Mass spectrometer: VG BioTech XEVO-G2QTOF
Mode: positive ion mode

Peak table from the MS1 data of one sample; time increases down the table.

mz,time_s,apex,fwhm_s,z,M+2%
154.991,156,1.3e2,5,-,-
151.074,156,1.2e2,3,-,-
186.957,156,3.2e2,12,-,-
179.033,156,2.2e2,1,-,-
89.505,156,2.0e2,1,-,-
113.060,156,1.9e2,2,-,-
456.145,156,1.6e2,2,-,-
166.085,156,1.3e2,3,-,-
202.951,156,3.9e2,2,-,-
168.064,156,3.7e2,1,-,-
345.133,156,1.8e2,1,-,-
139.004,156,1.2e2,2,-,-
984.354,156,2.4e2,2,-,-
137.056,156,1.4e2,2,-,-
153.087,156,1.2e2,1,-,-
129.015,156,2.0e2,2,-,-
148.059,156,1.8e2,1,-,-
303.136,157,1.5e2,2,-,-
170.079,157,1.5e2,2,-,-
295.081,157,2.5e2,1,-,-
195.066,157,1.8e2,2,-,-
335.098,157,1.4e2,1,-,-
153.128,157,1.4e2,4,-,-
115.075,157,3.0e2,2,-,-
129.018,157,2.0e2,2,-,-
112.017,157,1.4e2,2,-,-
169.979,157,2.6e2,1,-,-
484.189,157,1.8e2,2,-,-
127.076,157,1.8e2,6,-,-
193.075,157,1.7e2,2,-,-
199.989,158,1.4e2,3,-,-
519.140,158,3.4e2,6,-,-
484.207,158,1.5e2,3,-,-
193.067,158,1.5e2,3,-,-
317.110,158,1.2e2,1,-,-
181.049,158,2.1e2,7,-,-
158.118,158,2.1e2,5,-,-
404.227,158,1.5e2,2,-,-
141.960,159,2.6e2,11,-,-
725.196,159,1.4e2,9,-,-
804.141,159,3.5e2,10,-,-
206.042,159,2.1e2,4,-,-
724.225,159,1.2e2,6,-,-
137.059,160,3.8e2,5,-,-
142.089,160,3.5e2,4,-,-
735.642,160,3.1e2,7,-,-
726.241,160,2.9e2,5,-,-
712.204,160,2.6e2,5,-,-
734.647,160,2.5e2,5,2,-
224.126,160,2.2e2,5,-,-
169.088,160,1.1e2,3,-,-
1415.360,160,3.5e2,4,-,-
177.053,160,3.4e2,4,-,-
1089.742,160,2.8e2,5,-,-
745.142,160,2.8e2,4,-,-
1063.278,160,2.5e2,5,-,-
706.154,160,2.5e2,5,-,-
533.132,160,2.4e2,5,-,-
323.057,160,2.0e2,6,-,-
337.093,160,1.6e2,5,-,-
357.110,160,1.4e2,5,-,-
801.112,160,1.2e2,5,-,-
804.156,162,3.2e2,8,-,-
519.151,162,2.0e2,7,-,-
721.173,162,1.7e2,7,-,-
728.224,162,1.2e2,5,-,-
171.148,162,1.2e2,14,-,-
728.170,163,1.1e2,17,-,-
780.121,164,1.2e2,8,-,-
287.118,164,3.5e2,5,-,-
516.128,164,2.8e2,4,-,-
723.187,164,2.3e2,3,-,-
1470.294,164,1.3e2,7,-,-
809.142,164,1.2e2,4,-,-
125.061,164,1.1e2,5,-,-
1089.761,165,3.3e2,7,-,-
296.187,165,2.9e2,3,-,-
718.129,165,1.8e2,3,-,-
809.104,165,1.7e2,3,-,-
716.102,165,1.7e2,5,-,-
754.247,165,1.5e2,10,-,-
274.069,165,1.4e2,4,-,-
728.236,165,1.3e2,10,-,-
1090.246,166,3.7e2,9,-,-
762.099,166,2.5e2,7,-,-
734.661,166,2.1e2,3,-,-
619.253,166,1.3e2,5,-,-
447.156,166,1.2e2,5,-,-
319.109,166,1.1e2,6,-,-
499.143,166,1.6e2,8,-,-
395.094,166,1.5e2,3,-,-
674.144,166,1.2e2,7,-,-
559.112,166,1.1e2,7,-,-
725.206,167,2.4e2,10,-,-
762.131,167,1.9e2,7,-,-
381.555,167,1.8e2,4,-,-
1116.198,167,1.3e2,12,-,-
914.301,168,4.0e2,4,-,-
658.147,169,2.2e2,5,-,-
454.173,171,3.0e2,5,-,-
181.091,171,2.6e2,5,-,-
488.126,171,2.1e2,5,-,-
169.979,171,1.7e2,15,-,-
406.203,171,1.4e2,6,-,-
127.074,171,1.3e2,9,-,-
175.054,171,1.2e2,5,-,-
1418.463,171,1.1e2,9,-,-
748.162,171,3.2e2,4,-,-
469.110,171,2.9e2,8,-,-
345.128,171,2.7e2,5,-,-
723.170,171,2.7e2,6,-,-
353.082,171,2.4e2,5,-,-
1443.330,171,1.6e2,4,2,-
139.038,171,1.6e2,9,-,-
748.134,171,1.2e2,16,-,-
1091.246,172,3.3e2,8,-,-
734.642,172,2.6e2,7,2,-
1416.404,172,2.3e2,8,-,-
356.116,172,2.1e2,10,-,-
513.103,172,2.0e2,9,-,-
1413.344,172,1.9e2,5,-,-
1089.243,172,1.5e2,14,-,-
738.165,172,1.1e2,4,-,-
382.061,173,2.7e2,9,2,-
448.120,173,2.6e2,5,-,-
344.113,173,2.6e2,10,-,-
1090.761,173,2.3e2,11,-,-
533.125,173,1.8e2,12,-,-
499.108,173,1.6e2,13,-,-
721.162,173,1.6e2,12,-,-
223.136,173,1.4e2,4,-,-
124.076,173,1.3e2,4,-,-
712.200,174,3.6e2,5,-,-
394.591,174,2.0e2,14,-,-
313.072,174,1.8e2,4,-,-
386.595,174,1.3e2,8,-,-
749.159,174,1.2e2,5,-,-
724.181,175,3.0e2,10,-,-
142.085,175,2.1e2,5,-,-
339.050,175,2.1e2,5,-,-
531.113,175,2.1e2,6,-,-
296.058,175,1.2e2,10,-,-
175.057,178,2.7e2,6,-,-
205.120,178,1.8e2,6,-,-
182.983,178,1.7e2,9,-,-
223.131,178,1.2e2,5,-,-
396.124,179,3.2e2,3,-,-
135.042,179,3.1e2,6,-,-
309.096,179,2.9e2,5,-,-
692.202,179,2.8e2,3,-,-
202.951,179,2.4e2,7,-,-
110.021,179,2.3e2,8,-,-
141.956,179,1.8e2,7,-,-
205.125,179,1.2e2,13,-,-
150.073,179,2.2e2,2,-,-
341.132,179,2.0e2,7,-,-
157.050,179,1.5e2,3,-,-
165.089,179,1.3e2,6,-,-
577.166,179,1.2e2,5,-,-
595.266,180,2.0e2,6,-,-
707.159,180,2.4e2,5,-,-
387.199,180,2.0e2,4,-,-
169.085,180,1.6e2,14,-,-
614.176,180,1.5e2,5,-,-
648.215,180,1.5e2,2,-,-
225.146,180,1.3e2,4,-,-
347.130,181,3.1e2,2,-,-
225.153,181,3.0e2,3,-,-
147.045,181,2.3e2,3,-,-
139.036,181,2.2e2,7,-,-
660.172,181,1.4e2,3,-,-
98.983,181,1.2e2,3,-,-
128.951,181,1.8e2,2,-,-
113.965,181,1.1e2,4,-,-
186.955,182,2.5e2,2,-,-
130.160,182,3.5e2,3,-,-
169.976,182,1.7e2,5,-,-
191.072,183,1.8e2,5,-,-
728.166,183,4.1e2,6,2,-
135.047,183,2.0e2,8,-,-
731.163,183,1.6e2,9,-,-
191.146,184,3.1e2,7,-,-
708.175,184,3.1e2,8,-,-
270.008,184,1.8e2,13,-,-
135.043,187,3.4e2,6,-,-
523.732,187,3.3e2,8,2,-
395.066,187,2.9e2,7,-,-
173.133,187,2.3e2,9,-,-
377.083,187,2.1e2,7,-,-
193.071,187,1.9e2,8,-,-
382.057,187,1.6e2,10,-,-
1116.196,187,4.0e2,6,1,48
913.216,187,2.4e2,6,2,-
358.116,187,1.8e2,7,-,-
374.079,187,1.7e2,11,-,-
735.149,187,1.2e2,6,-,-
171.101,188,3.6e2,6,-,-
1063.298,188,3.4e2,7,-,-
153.090,188,1.7e2,7,-,-
264.126,188,1.4e2,8,-,-
344.138,189,3.0e2,3,-,-
747.149,189,2.7e2,10,-,-
762.112,189,2.2e2,11,-,-
612.192,189,1.6e2,4,-,-
238.052,189,1.4e2,7,-,-
524.222,189,1.3e2,9,-,-
498.004,189,1.3e2,7,-,-
217.541,189,1.3e2,12,-,-
225.532,189,1.2e2,7,-,-
597.187,190,3.7e2,3,-,-
319.118,190,2.1e2,6,-,-
374.072,190,1.7e2,8,-,-
711.217,190,1.5e2,4,-,-
549.252,190,1.3e2,7,-,-
454.029,190,1.2e2,12,-,-
133.064,191,3.8e2,4,-,-
372.166,191,1.6e2,7,-,-
325.092,191,1.3e2,5,-,-
377.092,191,1.1e2,14,-,-
401.160,191,1.1e2,6,-,-
675.196,191,1.9e2,7,-,-
169.979,191,1.8e2,7,-,-
495.217,192,3.4e2,7,-,-
110.017,192,2.9e2,6,-,-
724.195,192,1.4e2,7,-,-
130.966,194,3.7e2,11,-,-
443.233,194,2.2e2,5,-,-
154.990,194,1.6e2,13,-,-
693.176,194,1.2e2,4,-,-
209.155,194,3.4e2,4,-,-
641.172,194,3.3e2,5,-,-
127.075,194,1.8e2,6,-,-
137.097,194,1.6e2,5,-,-
169.085,194,1.4e2,4,-,-
229.156,194,1.2e2,5,-,-
691.197,195,1.9e2,3,-,-
189.131,195,1.8e2,4,-,-
128.948,195,1.8e2,12,-,-
726.218,195,1.5e2,9,-,-
495.722,195,3.2e2,3,-,-
484.205,195,2.4e2,6,-,-
182.985,195,1.9e2,8,-,-
167.072,195,1.2e2,9,-,-
210.148,196,2.9e2,3,-,-
425.138,196,1.7e2,2,-,-
163.060,196,1.6e2,2,-,-
295.115,196,1.5e2,4,-,-
423.129,196,1.4e2,3,-,-
394.064,196,1.4e2,5,-,-
517.139,197,4.0e2,12,-,-
307.012,197,1.8e2,2,-,-
97.028,197,1.3e2,3,-,-
295.105,197,3.0e2,4,-,-
127.078,197,1.8e2,6,-,-
679.218,197,1.6e2,2,-,-
481.175,197,1.2e2,4,-,-
110.020,198,4.0e2,13,-,-
357.118,198,2.0e2,4,-,-
329.141,198,1.7e2,3,-,-
206.082,198,2.1e2,3,-,-
112.018,198,1.9e2,15,-,-
165.054,198,1.5e2,5,-,-
113.964,198,1.2e2,2,-,-
225.154,199,2.4e2,3,-,-
155.105,199,1.3e2,9,-,-
145.047,199,1.2e2,4,-,-
202.952,199,1.6e2,10,-,-
746.163,199,1.2e2,5,-,-
871.227,200,2.6e2,5,1,-
193.086,200,2.3e2,3,-,-
469.144,200,2.0e2,7,-,-
746.190,200,1.6e2,3,-,-
579.261,200,1.8e2,5,-,-
171.992,200,1.8e2,4,-,-
205.087,200,1.6e2,7,-,-
578.269,201,3.3e2,7,-,-
578.244,201,2.0e2,9,-,-
481.185,201,1.6e2,4,-,-
191.142,203,4.1e2,10,-,-
171.101,203,2.4e2,10,-,-
710.210,203,2.1e2,5,-,-
708.192,203,1.5e2,12,-,-
1116.197,204,4.1e2,5,-,-
129.053,204,3.4e2,4,-,-
395.062,204,2.8e2,6,-,-
111.043,204,2.3e2,4,-,-
377.084,204,2.2e2,6,-,-
710.186,204,1.9e2,10,-,-
763.128,205,3.2e2,8,-,-
167.144,205,1.5e2,5,-,-
730.175,206,3.7e2,6,1,-
515.119,206,2.7e2,13,-,-
528.279,206,1.6e2,8,-,-
141.959,207,1.7e2,6,-,-
395.069,207,1.7e2,5,-,-
191.139,207,3.2e2,8,-,-
451.153,208,3.8e2,5,-,-
165.127,208,3.6e2,7,-,-
147.115,208,3.4e2,5,-,-
165.091,208,2.5e2,8,-,-
145.048,208,1.8e2,7,-,-
148.117,208,1.4e2,4,-,-
107.084,208,1.3e2,6,-,-
425.165,211,3.7e2,7,-,-
205.088,211,1.7e2,7,-,-
182.984,211,1.7e2,5,-,-
371.152,212,3.8e2,3,-,-
451.117,212,2.7e2,4,-,-
167.104,212,1.3e2,4,-,-
604.261,212,1.3e2,7,-,-
645.148,213,3.6e2,3,-,-
435.135,213,2.1e2,3,-,-
534.202,213,1.7e2,3,-,-
451.128,213,3.0e2,8,-,-
176.151,213,2.6e2,2,-,-
216.124,213,2.3e2,3,-,-
173.129,213,2.3e2,3,-,-
183.103,213,1.8e2,9,-,-
353.080,213,1.8e2,3,-,-
421.149,214,2.4e2,4,-,-
627.177,214,1.9e2,4,-,-
293.103,214,1.6e2,5,-,-
147.119,214,1.6e2,2,-,-
627.152,214,2.2e2,5,-,-
330.136,214,1.7e2,4,-,-
128.951,215,3.0e2,4,-,-
421.140,215,1.8e2,2,-,-
571.190,215,1.7e2,5,-,-
595.187,215,1.6e2,3,-,-
164.038,215,1.6e2,5,-,-
205.121,215,1.5e2,8,-,-
998.339,215,1.5e2,2,-,-
625.175,215,2.4e2,3,-,-
202.953,215,2.0e2,4,-,-
183.107,215,1.8e2,4,-,-
169.978,215,3.2e2,5,-,-
130.966,215,2.9e2,21,-,-
804.208,215,2.5e2,5,-,-
147.116,215,1.9e2,3,-,-
186.959,215,1.7e2,9,-,-
223.137,215,1.1e2,6,-,-
803.225,216,2.9e2,2,-,-
265.101,216,2.8e2,6,-,-
803.202,216,2.2e2,6,-,-
265.114,216,1.9e2,5,-,-
369.135,216,1.7e2,2,-,-
419.165,216,1.4e2,5,-,-
665.247,216,2.4e2,4,-,-
265.108,217,3.7e2,4,-,-
368.174,217,3.4e2,5,3,-
164.041,217,1.9e2,4,-,-
112.017,218,2.0e2,3,-,-
451.192,218,1.4e2,4,-,-
167.108,218,1.1e2,5,-,-
373.135,219,1.5e2,4,-,-
165.124,219,1.4e2,5,-,-
725.246,219,1.2e2,4,-,-
443.298,219,3.0e2,3,-,-
209.154,219,2.6e2,6,-,-
241.148,219,1.7e2,5,-,-
563.187,219,1.4e2,12,-,-
130.968,219,2.4e2,6,-,-
462.226,219,1.5e2,3,-,-
201.149,219,1.5e2,2,-,-
493.585,220,4.1e2,3,-,-
434.207,220,2.3e2,3,-,-
666.221,220,2.1e2,6,-,-
636.264,220,2.1e2,2,-,-
648.215,220,1.4e2,6,-,-
624.281,220,3.4e2,4,-,-
666.233,220,2.7e2,4,1,-
479.169,220,2.3e2,3,-,-
392.082,220,2.0e2,3,-,-
455.142,220,1.6e2,2,-,-
393.063,220,1.4e2,5,-,-
451.129,220,1.2e2,3,-,-
144.082,220,1.4e2,3,-,-
549.259,220,1.4e2,2,-,-
158.001,221,1.6e2,7,-,-
353.091,221,1.2e2,4,-,-
852.290,221,1.1e2,4,-,-
463.087,221,2.1e2,3,-,-
139.038,221,2.0e2,4,-,-
154.989,221,1.2e2,2,-,-
128.952,222,3.3e2,5,-,-
407.078,222,3.0e2,3,-,-
455.136,222,2.8e2,4,1,-
183.143,222,2.2e2,3,-,-
128.108,222,2.2e2,3,-,-
935.272,222,1.8e2,4,-,-
189.127,222,3.5e2,2,-,-
169.124,222,1.4e2,4,-,-
625.149,223,2.6e2,4,-,-
625.295,223,1.3e2,5,-,-
199.987,223,1.1e2,4,-,-
519.191,223,2.2e2,4,-,-
129.053,223,1.2e2,8,-,-
705.233,224,1.4e2,6,-,-
709.191,224,1.3e2,4,-,-
209.152,224,2.6e2,2,-,-
